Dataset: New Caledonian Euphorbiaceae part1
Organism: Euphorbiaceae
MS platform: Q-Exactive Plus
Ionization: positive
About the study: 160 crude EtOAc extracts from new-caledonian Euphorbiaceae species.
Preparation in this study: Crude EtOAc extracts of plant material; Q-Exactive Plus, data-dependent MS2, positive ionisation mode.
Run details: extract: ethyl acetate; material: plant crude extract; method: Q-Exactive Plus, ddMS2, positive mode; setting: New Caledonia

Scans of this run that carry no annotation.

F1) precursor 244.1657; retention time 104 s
70.0658:100 72.0814:55 84.0814:52 82.0657:25 131.1182:25 224.1394:18 71.0735:18 192.1135:17 85.0653:11 114.0915:11 166.0975:10 227.1390:9 55.0550:8 238.1552:8 211.1320:7 102.0918:6 201.1184:6 223.1320:5 207.1370:5 88.0762:4 188.1115:4 210.1239:4

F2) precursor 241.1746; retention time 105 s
194.1290:100 168.1133:68 209.1524:67 241.1740:23 195.1325:17 208.1447:17 210.1559:13 169.1171:9 181.1212:7 124.0872:4 125.0952:3 110.0716:3 82.0658:2 142.1103:2 156.1134:2 166.1340:1 196.1080:1 225.1472:1 182.1255:1 84.0560:1

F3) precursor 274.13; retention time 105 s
228.0900:100 274.1319:79 243.1134:58 202.0743:54 242.1056:16 215.0820:9 229.0938:7 124.0871:5 244.1177:5 84.0813:4 203.0783:3 192.1142:3 164.1185:3 82.0656:2 208.1448:2 166.0980:2 226.1265:2 150.1023:2

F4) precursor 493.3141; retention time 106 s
256.1658:100 208.1447:54 338.2074:27 238.1553:23 225.1475:15 257.1690:10 210.1238:10 184.1083:7 179.1420:5 207.1369:4 209.1480:4 126.1028:4 298.1773:4 222.1611:4 339.2108:3 226.1529:3 224.1394:3 156.1132:3 150.1027:2 192.1139:2 164.1183:2 239.1588:2

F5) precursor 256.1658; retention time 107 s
256.1654:100 210.1236:87 184.1079:59 225.1470:59 224.1390:18 166.1339:8 197.1156:8 232.1364:7 219.1291:7 211.1270:6 226.1507:6 209.1156:6 196.1081:5 154.0976:5 156.1130:4 208.1446:4 185.1115:4 58.0658:3 157.0973:3 124.0871:3 192.1138:3 164.1181:2

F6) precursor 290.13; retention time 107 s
224.1392:100 290.1264:45 184.1080:11 225.1426:7 259.1079:7 258.1002:6 188.0581:2 158.1048:1 194.1292:1 124.0868:1

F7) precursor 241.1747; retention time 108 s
194.1286:100 168.1129:68 209.1519:68 241.1736:26 195.1321:18 208.1442:17 210.1555:15 169.1167:10 181.1207:9 143.1051:5 124.0868:5 125.0951:4 110.0713:3 156.1131:3 166.1337:2 142.1100:2 180.1129:1 196.1077:1 182.1253:1 82.0655:1 142.0973:1 170.0917:1

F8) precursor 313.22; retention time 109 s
240.1334:100 266.1490:80 281.1719:61 267.1522:35 241.1367:32 282.1757:30 280.1647:20 192.1489:19 165.1255:12 164.1176:10 166.1331:7 193.1528:6 200.1387:6 313.2229:6 150.1018:5 124.0865:5 142.0969:5 213.1462:4 196.1439:4 253.1410:4 178.1333:3 182.1284:3

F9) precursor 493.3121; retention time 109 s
256.1646:100 208.1438:68 238.1542:35 338.2061:31 225.1464:14 207.1358:10 179.1407:8 210.1228:8 257.1680:8 184.1075:8 192.1127:7 126.1025:6 226.1540:5 209.1478:4 298.1746:4 339.2084:4 206.1283:4 196.1434:4 165.0893:3 224.1380:3 164.0814:3 164.1169:3

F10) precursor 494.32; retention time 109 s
256.1646:100 208.1437:69 238.1541:30 338.2062:27 257.1678:27 209.1473:17 225.1463:16 210.1231:11 339.2096:11 207.1357:9 184.1075:9 179.1409:8 239.1576:8 126.1024:7 226.1522:6 192.1125:6 164.1177:4 224.1384:4 298.1747:4 206.1280:3 166.1334:3 165.0893:3

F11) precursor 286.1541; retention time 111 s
286.1541:100 167.0697:38 163.0748:19 107.0491:12 195.1008:10 135.0800:7 269.1277:4 168.0737:2 193.0852:2 164.0781:2 213.1116:1 270.1270:1 103.0540:1 160.1076:1 271.1295:1 117.0691:1 156.1123:1 208.1433:1 142.0969:1 154.0622:1 67.0544:1 126.1020:1

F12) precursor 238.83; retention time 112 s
215.1334:100 192.1124:60 202.1256:44 199.1203:37 179.1047:30 207.1357:23 186.1124:13 200.1269:13 222.1411:11 216.1400:11 176.1174:8 193.1198:8 187.1194:7 203.1326:6 150.1019:5 194.1278:5 206.1283:5 208.1436:4 164.1178:4 192.1481:4 124.0866:4 166.0953:4

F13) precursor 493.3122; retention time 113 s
256.1647:100 208.1438:88 238.1543:34 338.2063:34 225.1463:17 207.1360:10 180.1486:10 210.1234:9 257.1676:7 226.1536:7 184.1074:7 192.1121:6 224.1379:6 126.1022:6 254.1493:6 179.1410:5 209.1470:5 165.0895:5 112.0756:5 164.1177:5 164.0810:4 206.1290:4

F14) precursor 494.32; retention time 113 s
256.1647:100 208.1438:100 238.1542:36 338.2062:31 257.1678:26 209.1473:21 225.1463:17 339.2094:13 207.1359:13 180.1488:11 210.1230:10 226.1533:10 184.1076:9 239.1575:9 192.1124:8 126.1025:7 179.1410:7 224.1387:7 254.1492:6 112.0756:5 165.0892:5 206.1280:5

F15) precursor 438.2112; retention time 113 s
193.0853:100 211.0957:62 167.0696:13 177.0538:8 165.0905:8 194.0886:7 133.0642:7 149.0592:7 105.0699:6 212.0994:5 150.0670:4 179.0697:4 151.0744:4 137.0592:4 181.0851:3 209.0802:3 163.0383:2 121.0648:2 161.0592:2 93.0335:2 153.0903:2 119.0488:2

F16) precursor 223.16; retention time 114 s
176.1176:100 191.1410:36 177.1212:21 150.1021:16 192.1444:9 223.1626:6 190.1331:4 96.0808:3 151.1055:2 96.0444:2 94.0652:1

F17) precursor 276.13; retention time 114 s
230.0861:100 276.1278:69 204.0706:55 245.1094:51 229.0924:21 244.1014:13 203.0771:11 217.0782:7 231.0891:6 202.0731:5 124.0865:5 228.0890:5 244.1184:5 243.1095:4 246.1135:4 208.1437:4 192.1126:4 205.0742:3 164.1173:3 165.1242:2 240.1334:2 217.1134:2

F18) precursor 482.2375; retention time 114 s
193.0854:100 211.0958:78 167.0697:13 177.0542:8 194.0886:7 212.0993:6 165.0905:6 151.0748:6 133.0645:6 105.0699:5 149.0591:5 209.0799:3 179.0697:3 181.0853:3 163.0384:3 150.0671:3 137.0597:2 191.0701:2 192.0775:1 119.0490:1 107.0492:1 161.0590:1

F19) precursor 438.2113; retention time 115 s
193.0853:100 211.0958:67 194.0888:23 167.0696:15 212.0989:14 177.0542:9 133.0645:9 105.0698:8 165.0904:8 149.0592:8 151.0751:7 150.0669:5 179.0699:5 209.0809:4 121.0651:3 137.0592:3 181.0856:3 163.0383:3 119.0488:2 123.0799:2 161.0592:2 64.9355:2

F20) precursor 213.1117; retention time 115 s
167.0697:100 107.0491:50 163.0748:26 135.0800:17 195.1019:10 168.0736:8 180.0776:4 103.0542:3 108.0523:3 105.0698:3 131.0490:2 154.0621:2 145.0752:2 164.0782:2 79.0546:2 115.0541:1 117.0696:1

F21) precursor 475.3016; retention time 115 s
190.1333:100 208.1437:31 413.2646:21 206.1282:19 176.1178:15 373.2335:15 222.1592:13 289.1772:12 403.2444:12 192.1489:11 191.1394:10 166.1333:9 238.1542:9 429.2604:9 399.2491:7 290.1846:6 274.1540:6 248.1383:6 445.2914:6 207.1358:5 414.2699:5 250.1540:5

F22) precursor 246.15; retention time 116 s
224.1384:100 211.1306:75 201.1177:47 188.1099:41 208.1255:20 210.1229:15 208.1438:14 192.1124:13 238.1539:12 184.1075:12 195.1177:11 231.1462:10 124.0866:8 216.1411:8 175.1019:7 207.1358:6 192.1487:6 164.1176:6 223.1307:6 166.0969:5 225.1461:5 206.1281:4

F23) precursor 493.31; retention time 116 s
256.1646:100 208.1438:88 338.2059:34 238.1541:30 225.1463:16 210.1227:9 209.1479:9 179.1413:8 184.1074:8 257.1675:7 207.1361:7 126.1022:6 226.1542:5 224.1397:4 339.2079:4 192.1131:4 254.1488:4 192.1491:3 74.0604:3 196.1434:3 193.0859:3 206.1284:3

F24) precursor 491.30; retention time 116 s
208.1438:100 445.2545:32 254.1492:27 419.2386:25 336.1908:18 224.1387:16 206.1283:14 256.1646:11 192.1489:10 209.1484:9 238.1545:8 192.1125:7 296.1603:6 207.1360:6 446.2576:6 459.2695:5 166.0970:5 389.2275:4 190.0967:4 420.2432:4 264.1335:3 460.2777:3

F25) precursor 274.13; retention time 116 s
228.0891:100 274.1311:80 202.0734:61 243.1125:56 242.1049:16 215.0812:10 229.0929:7 192.1123:5 164.1175:5 208.1441:5 124.0868:4 244.1161:4 203.0768:4 165.1259:2 112.0758:1 150.1021:1 82.0653:1 232.1181:1

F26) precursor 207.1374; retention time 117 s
95.0856:100 123.0802:90 149.0956:46 119.0853:29 161.1319:29 207.1372:27 189.1266:26 107.0855:23 121.1009:22 147.1163:19 165.1268:16 85.0650:13 67.0546:12 105.0699:10 123.1163:9 147.0798:8 93.0699:7 109.0646:6 137.0956:6 133.1007:6 124.0832:6 96.0890:6

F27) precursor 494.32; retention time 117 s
256.1646:100 208.1437:74 238.1541:32 257.1677:25 338.2061:20 225.1463:17 209.1474:15 210.1229:11 207.1358:11 184.1075:10 339.2097:9 239.1575:8 180.1490:7 192.1123:7 226.1528:6 179.1409:6 126.1024:6 224.1386:5 165.0892:5 254.1489:5 112.0756:4 164.1176:4

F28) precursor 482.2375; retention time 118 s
193.0868:100 211.0974:82 256.1668:14 167.0709:12 177.0553:7 194.0899:7 133.0655:7 212.1015:6 165.0915:6 151.0761:5 149.0601:5 70.0660:4 105.0707:4 179.0710:4 209.0816:3 181.0872:3 226.1555:3 150.0681:3 195.1373:3 163.0397:3 179.1189:3 125.0716:2

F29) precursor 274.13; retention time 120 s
228.0899:100 274.1317:77 202.0742:52 243.1133:49 242.1056:15 208.1446:14 215.0819:7 244.1165:6 229.0931:6 124.0872:4 192.1129:3 164.1180:3 203.0778:3 168.1132:2 176.0715:2 165.1259:1 110.0718:1

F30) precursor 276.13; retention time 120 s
230.0869:100 276.1289:75 204.0712:56 245.1103:56 229.0933:26 208.1446:17 244.1025:14 203.0775:10 217.0788:9 231.0899:8 202.0740:6 243.1088:5 244.1197:5 246.1143:5 228.0900:5 209.1481:5 124.0868:4 164.1179:4 192.1123:4 240.1337:3 253.1413:3 168.1131:2

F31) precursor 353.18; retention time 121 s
294.1428:100 205.0951:54 181.0951:15 241.1664:11 295.1462:8 208.1444:7 227.1397:7 128.0823:5 141.0896:5 140.0818:5 192.1497:3 206.0984:3 80.0477:3 82.0656:3 235.1285:3 136.0736:3 114.0917:2 195.1369:2 176.1187:2 194.1287:2 238.1553:2 193.0862:2

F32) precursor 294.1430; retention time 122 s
205.0951:100 294.1429:33 181.0949:14 136.0735:8 80.0477:8 206.0987:5 124.0609:4 149.0689:4 235.1291:3 177.1002:3 136.0372:2 279.1195:2 81.0192:2 92.0477:2 166.0713:2 134.0576:2 120.0422:2 123.0530:2 192.1498:2 263.1237:1 150.0761:1 135.0653:1

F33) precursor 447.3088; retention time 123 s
208.1448:100 177.1264:42 150.1154:30 176.1186:12 162.1027:11 222.1602:10 209.1485:6 178.1323:4 240.1706:4 135.0916:4 149.1077:3 110.0843:3 192.1497:3 191.1419:2 126.0790:2 151.1190:2 223.1642:2 156.1135:1 136.0871:1 163.1098:1 190.1343:1

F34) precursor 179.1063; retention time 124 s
179.1061:100 133.1009:56 107.0855:31 161.0956:26 93.0700:12 105.0699:8 121.0645:5 91.0544:5 119.0854:5 134.1040:3 135.1167:3 123.0438:3 95.0493:3 151.1115:3 109.1011:3 137.0593:2 59.0496:2 137.0959:2 123.1166:2 81.0703:2 162.0994:2 134.9558:2

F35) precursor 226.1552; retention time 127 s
226.1548:100 195.1365:79 82.0656:65 125.0709:63 99.0920:49 97.0763:37 70.0657:36 180.1127:34 179.1177:25 113.0711:24 194.1286:24 83.0734:24 167.1412:16 58.0658:15 209.1071:15 84.0813:14 111.0555:13 98.0842:13 154.0973:12 63.9221:11 136.1117:11 114.0916:11

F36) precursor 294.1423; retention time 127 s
205.0946:100 294.1421:33 181.0946:14 80.0476:8 126.0663:8 136.0732:8 206.0982:6 149.0684:4 177.1005:4 208.1440:3 136.0369:3 124.0603:3 249.1705:3 235.1298:3 166.0714:3 176.1177:3 197.1161:2 92.0472:2 81.0188:2 156.1130:2 134.0575:2 123.0531:2

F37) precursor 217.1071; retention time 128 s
155.0699:100 111.0441:69 173.0805:45 217.1068:21 83.0495:18 101.0599:14 55.0548:11 89.0600:8 127.0751:7 129.0544:7 156.0735:6 85.0652:4 89.0235:4 87.0445:4 192.1127:4 208.1447:3 83.0859:3 194.1284:3 199.0964:3 174.0840:3 113.0596:3 67.0546:3

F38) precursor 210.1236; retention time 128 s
210.1233:100 82.0655:52 125.0708:25 58.0657:14 129.0658:4 83.0733:4 183.1125:4 168.1125:2 83.0687:2 105.0699:2 193.0851:2 133.0646:2 165.0902:1 167.0695:1 126.0741:1 110.0717:1 151.0864:1 84.0447:1 139.1224:1 150.0671:1 155.0811:1 56.0501:1

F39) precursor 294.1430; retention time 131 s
205.0947:100 294.1423:36 181.0947:15 136.0734:9 80.0476:7 206.0989:6 124.0610:5 149.0688:4 92.0475:3 177.1004:3 136.0369:3 235.1283:2 166.0714:2 134.0579:1 120.0422:1 279.1186:1 81.0190:1 263.1221:1 234.1213:1 135.0657:1 150.0758:1 123.0528:1

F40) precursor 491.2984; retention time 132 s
208.1443:100 445.2556:37 254.1497:35 419.2401:30 224.1391:27 206.1287:23 389.2289:10 256.1650:10 192.1494:9 238.1548:8 192.1132:8 207.1362:7 446.2593:7 209.1485:7 190.0972:7 226.1549:6 429.2613:6 296.1610:5 166.0973:5 420.2436:5 222.1237:5 184.1080:5

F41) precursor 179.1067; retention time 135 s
179.1065:100 133.1012:56 107.0858:30 161.0960:25 93.0702:14 105.0702:8 121.0650:5 119.0857:5 91.0546:4 135.1169:3 123.0443:3 134.1045:3 151.1118:3 137.0594:2 59.0498:2 109.1016:2 137.0961:2 95.0493:2 162.0999:2 81.0703:2 123.1170:2 109.0649:2

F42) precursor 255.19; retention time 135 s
208.1443:100 182.1287:84 223.1676:52 209.1477:26 193.1573:25 255.1894:23 222.1599:17 99.0807:16 183.1324:16 224.1712:14 210.1235:12 225.1470:10 184.1080:9 194.1606:6 157.1208:5 156.1130:5 165.1258:4 124.0869:4 150.1024:4 164.1182:4 125.0951:3 126.1152:3

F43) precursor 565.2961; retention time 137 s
294.1421:100 205.0941:37 114.0915:20 256.1649:18 181.0948:18 209.1648:14 295.1443:8 208.1449:7 322.2479:5 112.0752:5 96.0814:4 348.0730:4 228.1580:4 124.0870:4 238.1564:4 314.7975:3 63.0558:3 113.1077:3 184.1070:3

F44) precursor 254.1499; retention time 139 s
82.0656:100 208.1442:46 182.1286:44 124.1121:33 83.0734:31 223.1676:30 151.1229:23 254.1503:18 125.0710:15 68.0500:15 177.1020:15 222.1598:13 183.1494:13 55.0549:12 167.1177:10 194.1286:10 58.0658:9 193.1573:8 223.1330:8 208.1088:8 122.0967:8 70.0657:8

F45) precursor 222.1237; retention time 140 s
176.0817:100 191.1051:20 150.0661:13 222.1240:12 190.0973:9 176.1162:7 177.0850:7 191.1412:3 82.0656:2 194.1287:2 163.0740:2 192.1097:2 150.1024:2 162.0663:2 113.0711:2 177.1018:1 63.9893:1 190.1331:1 84.0811:1 111.0554:1

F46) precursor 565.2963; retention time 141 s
294.1422:100 205.0945:49 181.0947:16 256.1651:16 208.1446:16 196.1433:8 176.1174:7 238.1551:5 167.0689:5 190.1328:5 81.0188:4 82.0885:4 112.0763:4 192.1492:4 370.3900:4 235.1277:4 82.0942:3

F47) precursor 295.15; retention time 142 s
205.0948:100 206.0982:19 222.1601:15 181.0949:14 295.1458:9 136.0733:8 80.0476:8 156.1132:7 149.0686:4 177.0998:4 136.0371:4 124.0611:4 235.1292:3 123.0531:3 81.0191:3 168.1130:3 265.2022:3 92.0476:3 208.1441:2 166.0716:2 134.0578:2 279.1194:2

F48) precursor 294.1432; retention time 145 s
205.0951:100 294.1427:34 181.0952:14 136.0734:9 208.1448:8 80.0478:8 206.0984:7 63.9967:7 222.1600:5 235.1293:4 149.0688:3 177.1003:3 156.1134:3 136.0372:3 166.0714:3 124.0608:3 120.0425:3 238.1553:2 177.0637:1 134.0579:1 176.1185:1 279.1212:1

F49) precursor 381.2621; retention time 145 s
225.1714:100 125.0952:37 124.0873:28 178.1342:15 112.0874:13 194.1530:11 226.1747:7 179.1422:6 136.0873:5 82.0658:4 164.1187:3 161.1075:3 193.1451:3 152.1184:2 110.0717:2 176.1187:2 126.0982:1 208.1449:1 70.0658:1 97.0766:1 156.1132:1 111.0797:1

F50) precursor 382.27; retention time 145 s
225.1714:100 125.0953:40 124.0873:34 226.1746:26 178.1342:17 112.0874:16 194.1530:12 179.1416:7 136.0872:5 82.0658:5 126.0985:4 164.1185:4 161.1076:3 195.1566:3 110.0717:2 193.1449:2 152.1185:2 176.1188:2 97.0765:2 111.0800:1 113.0910:1 167.1419:1

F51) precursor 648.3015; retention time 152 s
167.0698:100 181.0854:25 211.0959:24 149.0593:11 193.0855:9 177.0542:8 209.0805:7 168.0731:5 161.0592:3 121.0646:3 93.0337:2 153.0908:2 163.0383:2 208.1438:2 256.1645:1 191.0696:1 212.0999:1 179.0701:1 63.9547:1 151.0747:1 125.0593:1 63.9585:1

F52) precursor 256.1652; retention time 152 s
256.1650:100 210.1233:79 225.1466:63 184.1077:55 224.1388:13 166.1336:12 82.0655:8 197.1155:6 211.1265:6 226.1506:6 143.1176:5 156.1129:4 154.0973:4 185.1113:3 126.1023:3 111.0916:3 165.1259:3 192.1130:2 164.1179:2 124.0869:2 125.0945:2 110.0712:2

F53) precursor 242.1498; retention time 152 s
143.0812:100 125.0708:52 193.1207:35 70.0656:16 97.0762:14 99.0919:13 114.0550:13 82.0655:12 59.0497:9 192.1127:9 127.0864:8 224.1391:7 83.0732:5 149.1072:4 242.1498:4 144.0850:4 157.0966:3 194.1251:3 211.1313:3 196.1071:3 195.1315:2 84.0813:2

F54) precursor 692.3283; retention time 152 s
167.0699:100 211.0960:32 181.0855:24 149.0594:13 177.0542:13 209.0803:11 193.0855:10 168.0732:5 256.1650:3 93.0338:3 153.0906:3 121.0647:3 163.0387:3 212.1001:3 208.1440:2 161.0590:2 125.0596:2 179.0700:2 191.0697:2 151.0751:2 177.0898:1

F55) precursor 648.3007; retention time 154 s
167.0696:100 211.0957:22 181.0852:22 168.0730:12 149.0592:12 193.0852:9 177.0540:7 209.0800:6 212.0994:4 63.8838:4 182.0886:3 93.0335:3 121.0645:2 161.0589:2 153.0911:2 238.1536:2 191.0698:2 178.0578:2 163.0382:1 208.1437:1 151.0746:1 150.0630:1

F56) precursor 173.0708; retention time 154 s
146.0596:100 173.0705:24 147.0631:6 128.0491:5 156.0439:2

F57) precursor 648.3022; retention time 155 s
167.0695:100 181.0851:24 211.0955:24 149.0590:10 193.0851:9 208.1434:7 177.0536:7 209.0798:7 256.1641:4 168.0729:4 238.1535:4 161.0592:3 121.0648:3 153.0908:2 163.0378:2 93.0338:2 191.0691:2 156.1127:2 126.1021:2 196.1439:2 179.0694:2 182.0891:1

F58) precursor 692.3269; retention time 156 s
167.0700:100 211.0961:29 181.0856:24 149.0595:12 209.0805:12 193.0856:12 177.0544:12 256.1650:7 168.0734:4 208.1440:4 153.0910:3 121.0648:3 163.0385:3 212.1016:3 161.0593:2 93.0339:2 125.0596:2 192.1490:2 191.0706:2 151.0744:2 182.0896:1 126.1026:1

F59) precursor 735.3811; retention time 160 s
208.1441:100 238.1069:21 226.1069:17 256.1651:12 184.1078:10 210.1236:8 193.0858:8 268.1175:8 211.0962:7 225.1467:7 209.1477:6 225.0992:5 269.1252:5 167.1412:4 206.0810:4 283.1759:4 226.1542:3 254.1500:3 166.1335:2 167.0699:2 194.1287:2 224.1393:2

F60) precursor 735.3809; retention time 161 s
208.1441:100 238.1068:22 226.1069:20 209.1474:17 256.1652:11 193.0858:10 184.1077:10 210.1234:9 211.0957:7 268.1172:6 225.1465:6 239.1102:5 225.0993:5 269.1248:5 206.0809:5 167.1411:5 283.1756:4 63.9037:4 227.1097:3 166.1338:3 226.1542:3 254.1501:2
